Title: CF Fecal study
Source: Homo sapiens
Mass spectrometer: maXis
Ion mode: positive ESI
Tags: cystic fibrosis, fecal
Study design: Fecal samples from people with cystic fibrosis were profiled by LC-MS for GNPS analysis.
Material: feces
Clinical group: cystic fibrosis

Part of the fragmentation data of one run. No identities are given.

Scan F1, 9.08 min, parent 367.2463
257.2184/6
333.2412/13
365.2659/10
367.2458/100

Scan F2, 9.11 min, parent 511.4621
142.0262/69
147.1176/4
223.1807/2
235.1814/3
369.3504/10
370.3522/4
384.3622/3
438.4123/2
509.4478/3
511.4616/100

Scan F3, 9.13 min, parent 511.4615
121.1001/3
142.0269/100
143.0298/4
147.1152/4
223.1773/3
235.1811/4
369.3538/5
370.3562/2
438.4137/2
511.4608/85

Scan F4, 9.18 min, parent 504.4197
121.0672/11
216.1387/5
228.1357/10
501.3769/17
501.4791/5
502.3692/8
502.4830/9
504.4192/100

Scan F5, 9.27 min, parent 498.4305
151.0114/9
168.0388/36
196.1342/16
208.1320/12
237.2203/10
353.2682/12
495.5646/14
496.4146/20
496.5689/10
498.4300/100

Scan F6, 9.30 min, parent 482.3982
152.0707/7
195.1236/5
206.1166/8
465.3865/5
465.4247/5
466.3578/5
479.3143/6
480.3105/7
480.3850/9
482.3979/100

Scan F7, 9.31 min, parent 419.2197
299.1792/100
300.1796/21
301.1776/31
327.1719/17
329.1747/14
345.1832/40
346.1866/16
347.1835/17
401.2072/18
419.2213/78

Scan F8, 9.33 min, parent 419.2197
173.0399/11
187.0519/11
299.1795/93
300.1807/22
301.1773/49
327.1715/21
345.1841/46
347.1834/20
401.2092/14
419.2221/100

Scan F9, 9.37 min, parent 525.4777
142.0230/5
151.0093/8
168.0370/9
209.1671/5
221.1666/5
384.3687/5
438.4041/4
522.5975/4
523.4639/10
525.4775/100

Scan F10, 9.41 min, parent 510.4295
135.1183/5
142.0262/39
196.1278/5
208.1338/14
464.4248/6
493.3896/5
508.4135/17
510.4290/100

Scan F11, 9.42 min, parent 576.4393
108.0791/7
226.1223/4
260.1268/22
272.1283/6
273.1382/9
293.2529/4
530.4277/8
573.4146/8
573.4789/6
576.4398/100

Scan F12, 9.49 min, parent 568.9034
170.1545/100
171.1577/12
265.2519/13
339.2892/12
357.2997/8
363.1869/8
382.3657/8
419.2138/14
421.2102/7
423.2085/8

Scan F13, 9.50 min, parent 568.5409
113.0956/4
170.1541/100
171.1573/12
265.2522/7
339.2880/5
382.3658/9
419.2112/4
439.4272/6
456.4485/4
568.5414/77

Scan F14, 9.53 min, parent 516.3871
130.0861/2
132.0983/5
182.1008/4
228.1055/8
229.1056/2
240.1055/10
254.1224/3
384.3593/2
470.3784/3
516.3868/100

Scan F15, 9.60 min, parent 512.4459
182.1172/2
190.1185/2
196.1328/7
208.1320/8
209.1385/3
222.1489/3
240.1059/2
509.5813/2
510.4279/5
512.4459/100

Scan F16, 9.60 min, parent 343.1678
165.0119/5
173.0385/7
227.0910/5
229.1005/5
297.1642/24
299.1610/11
325.1551/14
327.2870/7
341.2688/5
343.1691/100

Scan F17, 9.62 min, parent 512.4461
142.0258/4
190.1257/1
196.1342/6
197.1385/2
208.1330/8
222.1464/2
317.2459/2
398.3279/1
510.4294/10
512.4457/100

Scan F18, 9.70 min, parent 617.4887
168.1016/6
214.1111/8
386.3787/40
387.3841/10
483.3957/6
488.4071/11
527.4578/30
528.4559/25
529.4556/6
617.4890/100

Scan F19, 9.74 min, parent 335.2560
333.2402/4
335.2566/100

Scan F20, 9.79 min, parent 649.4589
335.2560/100
336.2592/18
337.2710/6
386.3776/13
410.3763/5
489.4145/6
559.4294/13
560.4277/6
637.3035/5
649.4587/46

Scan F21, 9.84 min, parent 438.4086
149.1340/2
150.1278/3
151.1325/4
162.1290/3
221.1444/2
335.2532/4
397.3892/2
436.3957/3
438.4086/100

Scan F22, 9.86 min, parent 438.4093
150.1278/4
162.1271/6
176.1427/3
205.1945/3
405.3017/3
436.3950/2
438.4089/100

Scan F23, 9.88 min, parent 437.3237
109.0640/7
137.0606/19
150.1263/18
162.1296/11
177.0934/9
193.1178/11
437.3255/100

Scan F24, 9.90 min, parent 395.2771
343.1729/9
392.3034/5
393.2166/5
395.2760/100

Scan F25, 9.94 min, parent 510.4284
142.0290/9
194.1171/9
196.1333/13
208.1308/22
239.2386/36
257.2473/48
275.2594/15
508.4045/17
508.5773/9
510.4305/100

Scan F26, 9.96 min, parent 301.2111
141.1263/8
239.2361/11
240.2421/23
257.2468/48
258.2516/100
259.2542/11
275.2580/8
276.2616/34
277.2613/7
301.2104/38

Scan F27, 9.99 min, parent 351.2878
95.0830/2
142.1628/1
147.1173/1
154.1208/2
186.1503/2
280.2614/2
312.2923/2
322.2712/2
331.3026/2
351.2875/100

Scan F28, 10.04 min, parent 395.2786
121.1011/2
123.1161/2
132.1021/47
133.1051/2
145.0875/2
265.2522/3
350.3407/5
351.3447/5
378.3338/3
395.2779/100

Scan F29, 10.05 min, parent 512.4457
140.0647/7
142.0250/14
161.1340/7
164.1410/5
210.1494/9
222.1521/12
236.1628/13
427.2834/6
510.4321/37
512.4457/100

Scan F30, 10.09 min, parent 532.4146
198.1262/5
210.1278/3
244.1327/12
245.1374/2
256.1337/10
257.1353/2
270.1479/2
486.4105/2
507.2740/3
532.4148/100

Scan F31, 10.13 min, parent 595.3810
135.1149/7
236.2357/8
264.2717/8
310.3110/8
313.2717/14
339.2899/12
395.3628/7
576.5620/16
593.4489/7
595.3826/100

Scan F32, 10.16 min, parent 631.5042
200.1268/9
228.1229/9
246.1339/5
386.3784/60
387.3820/21
410.3771/5
488.4084/7
541.4727/30
542.4736/16
631.5047/100

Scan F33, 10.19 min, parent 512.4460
142.0292/3
150.1263/5
162.1253/4
196.1321/11
208.1332/11
222.1463/3
509.4443/8
510.4370/12
510.5579/4
512.4459/100

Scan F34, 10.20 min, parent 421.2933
145.0848/1
213.0417/1
255.2112/1
311.2648/1
333.2317/1
339.1838/2
345.1677/1
418.3362/1
419.3371/2
421.2921/100

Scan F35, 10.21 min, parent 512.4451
150.1279/5
196.1312/14
208.1319/14
282.3098/5
466.4378/6
509.4485/17
510.3948/4
510.4417/15
510.5532/10
512.4454/100

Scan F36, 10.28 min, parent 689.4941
229.1453/6
335.2365/7
337.2816/5
353.2302/12
411.2631/7
652.5038/6
686.4889/8
687.4805/11
687.5956/7
689.4930/100

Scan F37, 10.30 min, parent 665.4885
262.1112/11
280.1184/16
386.3771/65
387.3799/22
388.3831/11
488.4073/14
524.5010/14
575.4553/20
576.4588/19
665.4880/100

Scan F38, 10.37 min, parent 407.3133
265.1809/5
407.3135/100

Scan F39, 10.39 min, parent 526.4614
164.1434/4
210.1492/8
211.0460/3
222.1500/16
223.1510/3
236.1680/2
523.6008/6
524.4537/3
524.6061/6
526.4616/100

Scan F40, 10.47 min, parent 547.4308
198.1281/16
244.1363/16
256.1319/46
387.3785/17
544.4145/25
545.4141/13
547.4324/100

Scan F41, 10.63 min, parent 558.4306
198.1320/9
244.1384/10
256.1381/9
539.4321/6
558.4316/100

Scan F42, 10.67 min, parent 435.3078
103.0530/8
120.0807/44
121.0823/9
131.0000/5
131.0526/6
149.0609/5
166.0859/53
167.0892/11
432.3393/7
435.3086/100

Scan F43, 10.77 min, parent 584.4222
156.0918/9
207.1176/8
227.1165/8
286.1312/16
299.1391/100
300.1456/34
301.1556/27
352.2401/7
491.3452/8
504.3533/26

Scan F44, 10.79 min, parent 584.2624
211.0903/4
226.1103/4
227.1165/4
271.1471/5
286.1324/19
287.1317/5
299.1390/100
300.1423/23
301.1532/5
584.2648/26

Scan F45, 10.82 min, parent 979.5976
243.2107/7
244.2133/7
261.2209/7
353.2694/11
354.2708/5
615.4973/5
633.5162/7
699.3544/11
700.3591/8
979.5975/100

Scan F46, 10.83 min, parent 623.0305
339.2880/54
340.2912/23
393.9711/41
413.9796/25
475.9934/34
477.9916/53
540.0027/39
558.0070/33
603.5378/23
623.0347/100

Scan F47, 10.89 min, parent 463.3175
165.0940/2
313.2700/6
314.2695/2
383.3138/4
384.3173/3
423.3090/16
428.3720/3
463.3182/100

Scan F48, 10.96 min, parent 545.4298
135.1116/3
159.0753/34
161.1353/4
398.3806/5
412.3878/4
426.3664/4
428.3849/6
429.3899/5
502.4996/4
545.4304/100

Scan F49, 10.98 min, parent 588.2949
229.1334/2
273.1235/6
273.1582/3
288.1465/22
289.1493/4
299.1393/3
301.1553/100
302.1582/13
515.2629/1
588.2944/25

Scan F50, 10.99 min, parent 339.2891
296.1490/9
298.3106/100
299.3155/15
337.2661/9
339.2906/16

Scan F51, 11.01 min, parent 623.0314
289.9478/54
291.9407/53
339.2860/46
373.9600/46
393.9700/53
475.9907/90
477.9888/96
540.0056/100
558.0096/48
623.0280/95

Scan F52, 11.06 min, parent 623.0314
312.3252/100
339.2918/71
393.9721/43
395.9675/40
413.9799/53
416.9637/42
477.9853/49
558.0129/45
620.4987/42
623.0295/75

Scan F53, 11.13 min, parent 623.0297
245.9365/45
333.9521/82
339.2917/64
393.9763/51
455.9836/40
477.9905/37
540.0023/100
589.4759/36
603.5368/35
623.0305/85

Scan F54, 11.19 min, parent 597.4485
184.0745/8
279.2308/11
310.3200/8
319.2248/7
320.2259/8
501.4521/8
541.4470/5
595.4586/9
597.4488/100

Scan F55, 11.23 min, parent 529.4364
137.1351/5
386.3874/3
458.3995/100
459.4012/33
460.4042/10
461.4585/3
472.4121/3
526.4638/3
527.4249/12
529.4340/53

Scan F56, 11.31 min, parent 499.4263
137.0725/1
439.4034/2
453.4297/1
467.4057/1
481.4151/23
482.4165/8
483.4220/2
496.5738/2
497.3801/1
499.4264/100

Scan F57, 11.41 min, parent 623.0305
262.2548/56
287.9488/34
339.2869/39
353.9571/49
477.9860/32
540.0007/74
541.0051/40
558.0175/44
621.5107/36
623.0350/100

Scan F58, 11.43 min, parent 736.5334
135.1190/7
184.0718/10
300.2889/5
380.3062/5
452.2922/6
572.5296/5
573.5356/7
734.5469/7
736.5314/100

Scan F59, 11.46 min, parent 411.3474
119.0877/5
151.0751/7
177.0882/5
211.1452/5
231.2141/5
239.2353/11
240.2444/7
283.2472/6
409.3910/6
411.3470/100

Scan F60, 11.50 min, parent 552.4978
145.0992/8
159.1154/7
267.2103/7
282.2737/8
298.3488/8
299.3473/5
308.2899/6
407.3159/12
536.4994/8
550.6266/100
